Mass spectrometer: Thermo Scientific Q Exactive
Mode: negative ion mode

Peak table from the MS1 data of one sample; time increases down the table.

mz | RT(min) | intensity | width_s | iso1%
700.696 | 4.17 | 1.8e5 | 8 | -
106.041 | 4.18 | 8.5e5 | 2 | -
887.292 | 4.18 | 5.5e5 | 14 | -
886.296 | 4.18 | 5.2e5 | 9 | -
976.271 | 4.18 | 5.1e5 | 19 | -
974.273 | 4.18 | 4.0e5 | 19 | 65
727.197 | 4.18 | 2.1e5 | 7 | -
313.099 | 4.18 | 1.9e5 | 5 | -
333.111 | 4.18 | 1.9e5 | 6 | -
728.195 | 4.18 | 1.9e5 | 9 | 62
682.707 | 4.18 | 1.8e5 | 10 | -
152.996 | 4.18 | 1.3e5 | 5 | -
171.061 | 4.18 | 1.3e5 | 5 | -
702.195 | 4.18 | 1.2e5 | 5 | 66
405.898 | 4.18 | 7.1e5 | 4 | 26
169.063 | 4.18 | 3.8e5 | 4 | -
121.041 | 4.18 | 2.1e5 | 3 | -
922.270 | 4.18 | 1.3e5 | 4 | -
303.012 | 4.19 | 1.2e5 | 7 | -
681.707 | 4.19 | 1.1e5 | 8 | 86
851.317 | 4.19 | 8.2e5 | 11 | 43
87.045 | 4.19 | 7.6e5 | 4 | 6
885.294 | 4.19 | 7.1e5 | 14 | -
144.045 | 4.19 | 6.6e5 | 4 | -
126.905 | 4.19 | 4.7e5 | 8 | -
813.341 | 4.19 | 4.2e5 | 10 | 58
888.294 | 4.19 | 3.6e5 | 9 | 36
193.108 | 4.19 | 3.5e5 | 7 | -
977.273 | 4.19 | 3.0e5 | 19 | 93
147.032 | 4.19 | 2.6e5 | 8 | -
198.954 | 4.19 | 1.2e5 | 12 | -
365.246 | 4.20 | 3.6e5 | 4 | -
154.994 | 4.20 | 1.4e5 | 23 | -
701.195 | 4.20 | 1.3e5 | 8 | 108
727.697 | 4.20 | 1.3e5 | 17 | -
885.795 | 4.20 | 1.1e5 | 5 | -
683.208 | 4.20 | 1.2e5 | 12 | 97
479.124 | 4.21 | 3.4e5 | 22 | -
886.793 | 4.21 | 1.7e5 | 8 | 50
922.770 | 4.21 | 1.2e5 | 8 | -
157.017 | 4.21 | 1.1e5 | 8 | -
904.281 | 4.22 | 1.5e5 | 6 | -
122.025 | 4.22 | 1.1e5 | 74 | -
923.270 | 4.22 | 1.7e5 | 9 | -
99.009 | 4.22 | 1.2e5 | 22 | -
121.041 | 4.23 | 3.2e5 | 3 | -
366.161 | 4.23 | 2.9e5 | 21 | -
406.422 | 4.24 | 5.7e5 | 2 | 28
181.062 | 4.24 | 3.4e5 | 11 | 12
502.156 | 4.24 | 1.6e5 | 14 | -
101.024 | 4.24 | 4.3e5 | 3 | -
121.031 | 4.25 | 1.5e5 | 22 | -
406.437 | 4.26 | 4.7e5 | 4 | -
406.913 | 4.26 | 1.9e5 | 8 | -
101.061 | 4.27 | 7.9e5 | 73 | -
118.005 | 4.27 | 5.6e5 | 90 | -
482.112 | 4.29 | 1.2e5 | 20 | -
147.028 | 4.29 | 1.3e5 | 32 | -
143.108 | 4.30 | 5.1e5 | 74 | -
101.024 | 4.30 | 3.7e5 | 19 | -
106.041 | 4.31 | 8.2e5 | 2 | -
179.038 | 4.31 | 4.1e5 | 1 | -
138.020 | 4.32 | 4.4e5 | 8 | -
98.025 | 4.32 | 3.0e5 | 48 | -
118.030 | 4.32 | 2.0e5 | 37 | -
379.137 | 4.32 | 2.2e5 | 10 | -
112.986 | 4.33 | 8.5e5 | 37 | -
71.013 | 4.33 | 3.7e5 | 31 | -
89.970 | 4.33 | 3.2e5 | 2 | -
87.972 | 4.33 | 4.8e5 | 1 | -
115.040 | 4.34 | 4.5e5 | 6 | -
75.008 | 4.34 | 3.7e5 | 2 | -
405.907 | 4.36 | 5.5e5 | 9 | -
87.972 | 4.36 | 5.0e5 | 2 | -
87.045 | 4.37 | 7.5e5 | 67 | -
535.117 | 4.37 | 3.7e5 | 27 | -
584.126 | 4.37 | 2.8e5 | 27 | -
86.025 | 4.37 | 2.8e5 | 55 | -
692.130 | 4.37 | 1.5e5 | 19 | -
126.905 | 4.38 | 4.3e5 | 13 | -
406.424 | 4.38 | 4.1e5 | 4 | 28
105.989 | 4.39 | 2.6e5 | 48 | -
138.020 | 4.39 | 4.2e5 | 83 | -
532.127 | 4.39 | 3.3e5 | 26 | -
534.124 | 4.39 | 3.2e5 | 26 | -
588.121 | 4.40 | 1.9e5 | 28 | -
87.972 | 4.41 | 6.8e5 | 3 | -
179.038 | 4.42 | 4.1e5 | 2 | -
586.124 | 4.43 | 4.2e5 | 26 | 32
639.126 | 4.43 | 1.3e5 | 13 | -
694.128 | 4.44 | 1.2e5 | 11 | -
800.133 | 4.44 | 1.2e5 | 22 | -
405.911 | 4.47 | 2.7e5 | 7 | -
853.137 | 4.47 | 1.3e5 | 18 | -
179.038 | 4.48 | 3.8e5 | 3 | -
406.422 | 4.48 | 1.5e5 | 3 | -
121.031 | 4.54 | 1.1e5 | 12 | -
134.895 | 4.55 | 4.8e5 | 58 | -
106.041 | 4.57 | 8.7e5 | 3 | -
332.059 | 4.62 | 1.5e5 | 24 | -
